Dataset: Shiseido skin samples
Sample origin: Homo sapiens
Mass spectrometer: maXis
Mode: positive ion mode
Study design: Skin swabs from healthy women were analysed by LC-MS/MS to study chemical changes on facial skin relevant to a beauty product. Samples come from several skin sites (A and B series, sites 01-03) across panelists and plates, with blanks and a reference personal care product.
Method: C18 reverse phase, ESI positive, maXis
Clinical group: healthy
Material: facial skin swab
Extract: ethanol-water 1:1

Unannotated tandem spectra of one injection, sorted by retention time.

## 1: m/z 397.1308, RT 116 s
mz = [219.051,228.052,262.065,263.081,264.079,266.191,281.092,286.181,289.097,290.092,291.079,300.994,307.102,308.108,320.992,333.109,334.171,342.018,348.948,351.130,352.137,354.660]
rel = [9.4,3.0,3.9,11.9,4.3,4.1,4.7,3.7,2.7,3.2,3.2,2.8,19.8,5.5,3.6,4.1,3.0,3.6,3.9,100.0,31.0,3.3]

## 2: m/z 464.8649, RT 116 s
mz = [163.028,228.069,263.083,289.022,290.031,351.086,351.135,356.803,368.885,373.124,392.833,411.210,418.052,421.380,428.854,429.855,431.851,434.861,444.823,445.261,447.868,462.330]
rel = [26.3,23.6,19.1,19.7,15.2,16.4,100.0,16.7,23.0,41.8,25.4,20.3,30.2,31.9,51.4,17.9,15.2,26.0,23.9,16.7,17.0,19.7]

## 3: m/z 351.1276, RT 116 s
mz = [233.109,239.072,270.841,276.034,283.126,290.886,305.031,306.857,332.981,348.385,349.175]
rel = [68.1,68.1,72.2,73.1,41.2,48.7,100.0,42.8,30.3,90.7,42.8]

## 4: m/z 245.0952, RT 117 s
mz = [83.084,180.895,189.166,198.109,225.101]
rel = [100.0,44.7,52.7,59.8,33.9]

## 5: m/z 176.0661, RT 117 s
mz = [132.041,137.018,140.004,154.026,154.056,156.959,157.967,158.963,164.031,167.029,169.920,176.068]
rel = [7.3,4.2,2.3,4.8,17.2,3.3,5.2,4.1,3.8,2.1,1.5,100.0]

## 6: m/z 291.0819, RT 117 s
mz = [123.041,124.048,139.040,144.064,147.050,157.093,165.057,169.046,176.934,177.052,205.093,207.062,220.933,229.073,233.088,262.164,264.949,275.250,278.935,288.942,289.137,289.212]
rel = [18.8,21.3,100.0,31.2,22.7,26.7,22.2,18.2,14.8,27.0,23.9,19.6,27.8,20.5,20.7,18.2,19.0,19.0,25.3,18.5,31.8,26.7]

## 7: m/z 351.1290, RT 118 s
mz = [157.103,219.012,221.058,235.092,237.057,242.903,253.916,263.080,269.087,270.099,271.964,288.925,290.096,293.148,302.944,307.103,307.141,311.191,324.006,331.177,331.208,349.183]
rel = [53.8,52.2,31.3,29.1,73.1,51.6,38.5,71.4,37.9,51.1,72.5,65.9,38.5,57.7,48.3,100.0,30.8,24.7,39.0,46.7,24.2,54.9]

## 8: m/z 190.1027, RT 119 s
mz = [84.960,121.966,144.102,146.026,146.049,160.058,162.007,167.012,181.013]
rel = [15.7,11.4,100.0,4.8,23.6,16.7,14.5,18.8,14.8]

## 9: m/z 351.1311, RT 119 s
mz = [110.069,125.000,163.027,187.104,219.055,237.048,263.074,298.053,307.103,310.857,317.932,320.393,321.899,330.906,338.888,343.189,349.146,349.186]
rel = [52.5,34.6,44.7,30.7,63.1,33.0,62.6,33.5,49.7,56.4,31.3,15.6,54.8,36.3,51.4,45.8,30.2,100.0]

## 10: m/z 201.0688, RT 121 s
mz = [95.085,96.096,112.110,141.930,154.121,155.123,182.128,184.968,194.995,201.071]
rel = [10.8,3.5,8.7,2.6,100.0,11.0,3.6,6.9,2.6,24.5]

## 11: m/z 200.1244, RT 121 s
mz = [95.085,112.112,154.121,155.126,159.967,182.114,200.126]
rel = [23.0,15.6,100.0,9.2,2.7,5.1,67.2]

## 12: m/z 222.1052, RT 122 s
mz = [139.038,172.965,218.056,222.109]
rel = [6.2,8.4,7.6,100.0]

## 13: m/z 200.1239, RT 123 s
mz = [95.085,112.112,154.122,155.123,182.116,200.127]
rel = [13.7,13.7,100.0,4.1,3.2,61.0]

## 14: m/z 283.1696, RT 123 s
mz = [89.060,90.062,107.068,133.085,133.123,134.090,177.111,178.111,195.119,221.134,239.147,264.078]
rel = [47.2,3.7,3.4,100.0,2.2,5.2,44.9,4.0,11.2,3.5,15.2,2.5]

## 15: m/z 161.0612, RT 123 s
mz = [100.991,104.144,117.035,119.009,120.005,120.958,120.977,125.986,126.042,139.053,140.013,141.130,143.993,161.064]
rel = [1.9,1.0,4.5,0.9,1.3,1.4,1.9,4.0,3.8,17.9,0.9,2.9,2.3,100.0]

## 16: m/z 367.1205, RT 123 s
mz = [90.057,187.032,189.039,207.046,207.061,233.074,235.112,251.077,252.077,277.095,303.109,321.120,322.124,323.125,365.135,365.178]
rel = [2.2,2.5,2.6,2.0,2.4,8.6,2.1,4.7,2.0,11.5,3.0,100.0,11.2,3.8,2.8,6.5]

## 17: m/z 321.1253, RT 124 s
mz = [91.056,122.075,129.098,136.074,145.014,151.026,158.122,176.076,180.208,205.099,207.060,233.070,251.083,261.121,263.049,275.044,277.077,300.979,304.068,304.992,319.129,321.130]
rel = [2.0,1.4,2.0,5.4,2.6,2.1,2.2,2.4,1.8,2.1,3.0,2.1,2.8,1.5,3.3,2.1,2.4,2.5,1.1,1.1,4.7,100.0]

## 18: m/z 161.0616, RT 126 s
mz = [84.958,102.970,104.027,114.088,117.036,120.982,126.040,130.048,138.992,139.051,143.996,148.057,161.064]
rel = [1.3,1.5,0.5,2.6,2.7,2.6,1.9,3.1,1.7,19.4,9.1,4.3,100.0]

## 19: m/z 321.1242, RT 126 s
mz = [109.102,115.077,136.074,137.075,173.010,176.071,188.071,193.090,205.091,207.059,209.049,219.053,222.084,236.056,257.932,274.068,276.083,277.099,286.146,293.102,319.105,319.146]
rel = [54.6,78.2,77.3,73.9,83.2,85.7,57.1,87.4,45.4,73.9,56.3,91.6,48.7,49.6,55.5,86.5,86.5,54.6,62.2,47.0,72.3,100.0]

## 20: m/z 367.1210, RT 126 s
mz = [133.088,189.041,200.130,207.052,233.071,251.078,257.990,277.093,282.974,283.186,321.121,322.125,331.104,367.123]
rel = [2.2,10.0,2.1,6.3,11.9,13.6,2.0,23.9,2.5,2.3,100.0,11.9,2.3,2.3]

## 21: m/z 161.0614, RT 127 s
mz = [84.956,87.044,97.965,105.068,112.999,117.037,118.040,119.001,120.976,125.970,125.990,126.041,135.048,139.050,139.131,143.069,143.996,145.014,147.048,148.055,161.064]
rel = [1.3,1.3,0.9,1.1,1.2,4.5,1.5,1.1,1.2,0.7,1.1,8.0,1.4,17.6,1.9,1.0,1.0,1.7,1.6,6.7,100.0]

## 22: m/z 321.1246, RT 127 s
mz = [121.068,136.072,158.112,188.070,263.869,277.036,290.134,295.104,301.007,302.913,304.161,310.930,319.140]
rel = [26.4,100.0,29.1,45.6,27.5,57.1,46.1,27.5,28.6,36.8,44.5,51.6,97.8]

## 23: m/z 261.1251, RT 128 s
mz = [140.008,154.122,161.066,176.995,200.133,201.129,208.129,217.041,224.207,225.007,230.155,237.065,239.909,242.001,243.241,244.947,253.034]
rel = [17.1,54.3,92.4,17.1,67.6,55.2,62.8,91.4,82.8,61.9,91.4,13.3,64.7,81.9,55.2,100.0,77.1]

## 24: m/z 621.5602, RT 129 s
mz = [161.063,169.868,177.055,179.025,227.929,245.937,279.078,293.009,310.829,311.960,331.950,354.830,354.953,374.679,402.922,413.984,438.839,504.165,529.094,541.120,543.121,602.646]
rel = [100.0,11.3,14.3,11.8,16.0,22.4,13.2,16.7,17.4,14.6,21.5,13.7,18.1,20.4,12.0,19.7,15.3,20.8,25.7,27.3,14.1,15.3]

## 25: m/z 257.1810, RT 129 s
mz = [89.055,139.035,154.089,156.134,157.081,172.993,204.986,206.122,233.038,239.147,240.138]
rel = [30.3,39.1,32.6,7.5,16.0,27.7,26.1,38.1,16.0,100.0,44.6]

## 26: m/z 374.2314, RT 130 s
mz = [101.062,102.060,133.082,145.085,147.098,156.080,159.113,177.109,189.115,195.119,239.149,246.991,251.146,288.124,326.875,356.256,357.211,357.691,358.212,359.219,372.232,372.381]
rel = [4.0,2.5,3.7,4.4,4.5,2.7,3.8,9.3,5.4,5.1,3.3,2.7,3.1,3.0,2.6,2.5,100.0,2.6,18.4,6.8,3.9,3.6]

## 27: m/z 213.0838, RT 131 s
mz = [81.008,123.076,160.058,161.057,162.005,167.062,182.933,191.074,195.116]
rel = [9.8,41.3,100.0,43.0,28.8,47.3,57.1,40.8,74.5]

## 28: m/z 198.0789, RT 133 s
mz = [127.007,130.994,132.041,139.046,145.013,145.050,154.057,154.110,155.053,160.988,167.064,174.982,175.028,176.070,177.083,178.984,189.044,193.038,198.082]
rel = [2.5,1.9,3.9,2.1,1.9,1.6,9.7,0.7,2.5,1.8,2.2,2.8,2.3,20.0,2.6,1.9,2.9,1.8,100.0]

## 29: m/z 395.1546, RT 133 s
mz = [113.056,120.063,188.067,219.046,220.069,229.119,235.129,236.929,245.076,254.947,307.112,311.162,325.160,335.034,352.903,367.048,385.039,393.171]
rel = [42.8,71.0,53.9,100.0,46.7,43.4,31.6,78.3,38.8,68.4,43.4,35.5,29.6,40.8,47.4,12.5,57.9,81.6]

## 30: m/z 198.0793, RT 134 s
mz = [84.959,110.029,112.994,126.039,132.043,134.074,138.959,139.056,145.049,146.957,148.060,152.060,154.055,157.016,160.965,162.935,174.982,176.069,181.028,192.976,196.018]
rel = [13.8,23.0,15.4,22.8,22.6,20.2,29.0,16.8,100.0,15.0,20.4,26.2,63.4,11.6,14.4,10.2,44.6,78.8,10.6,7.2,18.6]

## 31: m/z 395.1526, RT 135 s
mz = [142.119,152.043,182.085,207.052,219.058,225.001,228.129,230.960,231.047,231.150,236.992,239.140,263.083,278.872,307.103,351.120,352.175,352.200,377.158,379.242,380.089,393.182]
rel = [54.6,58.9,56.0,37.6,59.6,73.0,56.7,66.6,67.4,56.0,68.1,93.6,44.7,51.7,100.0,47.5,76.6,41.1,67.4,79.4,39.0,73.7]

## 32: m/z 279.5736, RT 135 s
mz = [116.037,149.018,154.052,154.077,181.082,182.001,185.076,205.055,206.051,206.995,207.018,217.107,219.015,219.116,223.178,233.137,245.214,251.078,259.070,260.068,268.076,269.069]
rel = [24.6,17.9,20.5,16.9,14.7,17.9,26.8,18.6,16.2,16.9,18.8,19.6,21.7,15.9,32.4,14.5,25.6,24.2,38.4,16.7,100.0,30.7]

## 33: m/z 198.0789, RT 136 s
mz = [93.072,101.023,119.083,125.001,133.975,138.962,145.050,145.882,146.128,146.859,152.064,154.065,156.966,157.080,157.969,174.970,176.010,176.068,176.981,177.071,182.054,198.080]
rel = [9.9,10.0,8.2,8.8,15.3,8.8,91.7,2.5,4.3,2.6,12.2,12.6,16.0,9.4,9.9,10.2,11.4,35.6,11.4,12.9,9.0,100.0]

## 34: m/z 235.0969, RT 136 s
mz = [128.983,129.036,132.045,154.055,167.064,176.069,177.101,182.065,182.831,184.872,195.940,204.081,207.052,214.104,219.055,223.023,235.098]
rel = [6.5,13.4,17.1,15.4,9.3,16.4,10.8,14.5,3.4,2.2,13.9,17.9,12.7,18.7,11.6,8.1,100.0]

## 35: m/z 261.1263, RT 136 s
mz = [120.082,157.085,183.081,207.054,223.997,232.973,234.069,242.994,259.116,259.326]
rel = [100.0,22.9,64.3,49.0,85.4,51.0,56.7,29.9,22.9,49.7]

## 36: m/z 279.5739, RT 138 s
mz = [147.017,153.053,175.013,177.012,182.060,183.074,184.069,185.078,186.921,190.019,201.010,203.017,207.012,223.056,225.142,232.058,233.048,235.099,255.018,259.064,268.066,277.084]
rel = [26.8,36.4,29.6,24.7,33.3,30.2,29.9,61.9,25.1,35.7,22.3,27.5,25.8,56.3,31.3,41.9,26.1,22.7,37.8,100.0,68.8,29.6]

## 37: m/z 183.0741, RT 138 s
mz = [126.043,139.050,145.016,148.056,152.056,159.961,161.064,163.026,163.066,181.036,183.077]
rel = [1.5,5.6,1.0,3.2,1.3,0.7,32.0,1.3,0.7,0.6,100.0]

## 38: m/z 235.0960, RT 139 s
mz = [115.005,128.989,159.079,160.053,182.069,189.018,194.903,204.079,207.057,219.008,219.052,235.098]
rel = [20.6,19.2,23.5,25.6,97.9,19.5,13.8,10.0,6.5,19.4,17.4,100.0]

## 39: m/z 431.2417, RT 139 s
mz = [145.086,158.088,175.092,191.042,231.175,251.149,263.151,264.163,269.157,272.109,280.001,284.111,302.134,312.869,327.196,328.089,348.881,368.863,372.810,395.001,395.244,413.239]
rel = [56.8,56.8,33.3,44.4,37.4,48.6,45.6,43.9,33.9,38.6,95.9,37.4,83.0,34.5,100.0,53.2,59.1,33.9,35.7,66.6,49.7,60.8]

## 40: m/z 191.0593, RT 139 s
mz = [106.943,106.985,144.063,147.037,161.066,162.001,169.050,179.004,191.063]
rel = [12.9,12.7,9.3,36.1,16.8,2.2,18.1,8.8,100.0]

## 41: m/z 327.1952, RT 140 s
mz = [89.059,90.062,133.085,134.089,177.111,178.117,221.138,239.148,283.174,284.175]
rel = [41.2,2.3,100.0,8.2,48.3,3.6,12.8,12.8,8.0,2.0]

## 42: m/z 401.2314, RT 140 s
mz = [89.061,101.058,107.097,119.072,133.086,145.083,151.099,177.111,189.112,195.120,207.121,209.135,233.139,251.148,266.986,313.054,331.878,359.212,365.153,383.244,390.918,401.236]
rel = [8.6,13.3,4.1,5.7,20.3,19.4,6.6,11.1,18.8,16.7,6.0,4.3,4.3,4.5,4.5,4.1,4.2,4.3,5.7,4.6,5.9,100.0]

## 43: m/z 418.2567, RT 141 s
mz = [89.060,101.059,133.084,145.087,177.112,190.120,195.120,207.121,295.176,349.178,401.238,401.306,402.240,403.242,418.262]
rel = [3.0,2.7,18.8,4.7,2.0,2.1,2.7,2.7,3.4,2.4,100.0,2.6,19.7,3.4,10.3]

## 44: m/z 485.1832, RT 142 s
mz = [163.031,207.052,219.054,233.060,234.991,263.077,281.091,289.095,307.105,333.117,334.119,335.858,351.130,392.844,395.161,408.959,439.183,440.188,442.845,483.185,483.231,483.523]
rel = [4.4,7.7,9.3,7.7,4.8,16.4,7.3,5.2,18.1,4.4,5.4,4.3,7.6,5.1,14.3,4.3,100.0,32.9,4.4,4.8,5.4,6.0]

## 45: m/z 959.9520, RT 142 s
mz = [173.079,295.097,339.100,367.153,489.146,521.115,554.879,599.965,643.131,661.003,756.682,810.703,834.246,948.547,957.985]
rel = [100.0,97.8,75.5,64.4,62.2,72.2,20.0,53.3,70.0,58.9,95.5,96.7,51.1,20.0,23.3]

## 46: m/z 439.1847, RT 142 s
mz = [196.076,208.063,211.069,219.145,267.095,291.850,306.097,308.100,312.837,312.974,318.982,330.803,368.920,372.876,379.190,386.011,388.985,414.914,422.146,429.014,437.194,437.235]
rel = [44.8,41.3,41.3,41.3,39.5,48.3,40.7,40.7,60.5,48.3,47.1,38.4,44.2,37.2,41.3,54.1,46.5,36.1,52.3,52.9,100.0,33.1]

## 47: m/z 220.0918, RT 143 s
mz = [90.976,98.991,100.993,121.074,152.059,163.028,167.064,168.066,175.024,176.075,178.063,189.075,198.081,199.084,201.044,206.986,207.051,214.183,220.095]
rel = [8.6,3.9,6.1,3.4,7.2,5.4,12.4,6.6,8.1,9.2,4.5,12.2,6.6,10.4,4.2,6.3,10.1,2.8,100.0]

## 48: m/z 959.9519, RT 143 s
mz = [221.076,242.999,346.904,372.112,402.805,513.151,520.131,545.947,622.780,650.973,665.652,675.313,712.934,756.227,790.715,813.605,821.369,844.127,882.595,949.982,957.990,959.965]
rel = [6.4,12.4,12.0,8.3,9.7,7.4,8.6,8.0,9.6,12.1,13.7,14.6,14.0,19.1,9.3,8.2,10.3,6.1,20.2,8.5,9.7,100.0]

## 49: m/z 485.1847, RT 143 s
mz = [101.055,157.088,189.041,224.068,251.073,252.994,259.083,289.095,291.108,307.101,321.120,352.870,362.418,371.078,395.157,410.841,428.237,439.189,440.186,440.213,441.185,453.795]
rel = [11.6,10.2,9.3,9.9,13.9,13.4,9.3,15.2,12.5,11.0,8.9,9.1,9.2,15.1,26.5,9.9,15.6,100.0,20.3,9.6,21.4,11.6]

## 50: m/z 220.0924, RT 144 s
mz = [105.031,119.002,125.992,128.068,145.053,161.065,167.065,167.201,167.825,169.056,175.025,181.037,189.044,194.101,195.012,198.081,199.081,200.990,203.057,207.050,209.073,220.095]
rel = [8.9,10.0,9.5,3.1,12.6,9.1,44.0,3.9,7.4,11.3,9.5,9.5,10.1,5.1,12.2,11.8,10.1,6.9,7.8,5.6,8.7,100.0]

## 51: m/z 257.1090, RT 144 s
mz = [118.086,120.083,124.976,157.044,167.062,174.038,182.069,189.082,204.085,212.063,212.103,219.053,221.924,226.100,227.139,232.994,235.099,238.937,239.149,240.150,252.981,253.933]
rel = [30.4,17.6,25.8,27.7,59.0,45.9,91.2,49.2,100.0,21.6,19.5,22.2,35.6,42.6,35.3,35.6,33.4,22.8,19.5,22.2,20.7,24.3]

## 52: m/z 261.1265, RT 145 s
mz = [161.035,192.873,219.044,230.030,233.066,237.064,239.951,243.274,249.134,261.130]
rel = [3.8,3.1,4.9,3.3,4.8,3.4,4.3,3.5,4.3,100.0]

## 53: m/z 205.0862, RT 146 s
mz = [100.992,117.038,135.050,139.053,145.015,152.056,153.940,161.062,163.027,168.997,174.075,181.040,183.077,185.069,189.042,196.087,205.090]
rel = [2.1,1.1,1.3,1.4,3.1,2.9,1.0,15.0,3.2,1.1,1.2,0.9,44.4,0.9,4.9,0.9,100.0]

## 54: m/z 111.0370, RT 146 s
mz = [79.019,88.023,95.345,98.512,99.533]
rel = [33.3,28.0,6.3,100.0,22.5]

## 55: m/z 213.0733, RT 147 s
mz = [95.067,95.085,112.115,134.030,144.000,147.040,160.044,162.987,168.141,177.992,180.068,183.083,184.153,191.057,194.956,195.091,195.123,196.003,202.998,205.017,207.028,213.073]
rel = [5.6,7.7,7.1,9.9,7.9,12.3,10.9,12.4,28.4,9.1,10.4,7.9,13.4,3.8,6.5,10.3,10.1,12.1,8.3,52.4,9.6,100.0]

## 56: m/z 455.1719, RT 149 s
mz = [132.097,183.030,189.042,207.051,226.178,229.011,233.068,251.075,252.080,268.141,277.096,288.209,341.936,365.150,374.909,400.886,409.173,410.178,435.227,452.871,453.202,453.236]
rel = [4.1,4.3,5.7,3.5,3.4,3.9,11.3,4.6,3.6,3.9,15.0,3.8,3.6,4.9,3.7,4.2,100.0,7.6,4.9,4.4,6.8,10.2]

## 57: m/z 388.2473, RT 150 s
mz = [89.064,133.086,133.129,134.042,134.082,177.116,239.154,255.098,285.066,286.141,296.841,309.177,311.884,318.206,341.230,343.080,351.675,353.213,370.869,371.230,372.230,388.253]
rel = [6.0,24.8,5.3,5.4,7.9,4.6,6.5,4.3,4.3,5.0,4.4,5.0,6.4,5.4,5.8,4.7,5.7,5.5,6.6,100.0,34.4,46.7]

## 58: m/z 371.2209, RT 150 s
mz = [89.059,133.087,157.081,177.109,187.969,237.108,239.127,239.149,239.171,257.176,267.143,283.165,313.226,327.121,329.094,335.093,355.201,355.934,356.194,369.122,369.293]
rel = [11.9,23.2,20.9,100.0,33.5,29.8,14.2,35.8,36.4,22.9,14.6,24.8,22.2,23.2,22.5,41.1,98.4,33.8,19.9,17.2,18.5]

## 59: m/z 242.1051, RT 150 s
mz = [113.960,121.107,153.086,167.063,171.034,176.072,187.026,189.035,189.076,198.081,202.103,208.059,211.093,220.095,220.185,223.137,237.060,242.108]
rel = [9.9,10.6,7.3,6.5,6.7,19.3,6.8,10.7,2.3,8.4,10.8,6.2,8.8,38.6,2.5,11.0,4.8,100.0]

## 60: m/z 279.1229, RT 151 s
mz = [86.096,154.059,157.090,158.996,165.205,167.061,181.086,182.069,187.070,189.043,189.078,198.970,204.082,220.074,226.103,231.923,233.085,235.110,237.064,251.089,263.074,279.127]
rel = [6.6,6.9,4.7,3.5,3.8,3.5,6.1,25.2,4.5,5.7,25.5,3.4,16.2,5.5,20.0,3.1,3.1,8.9,5.8,2.0,3.9,100.0]
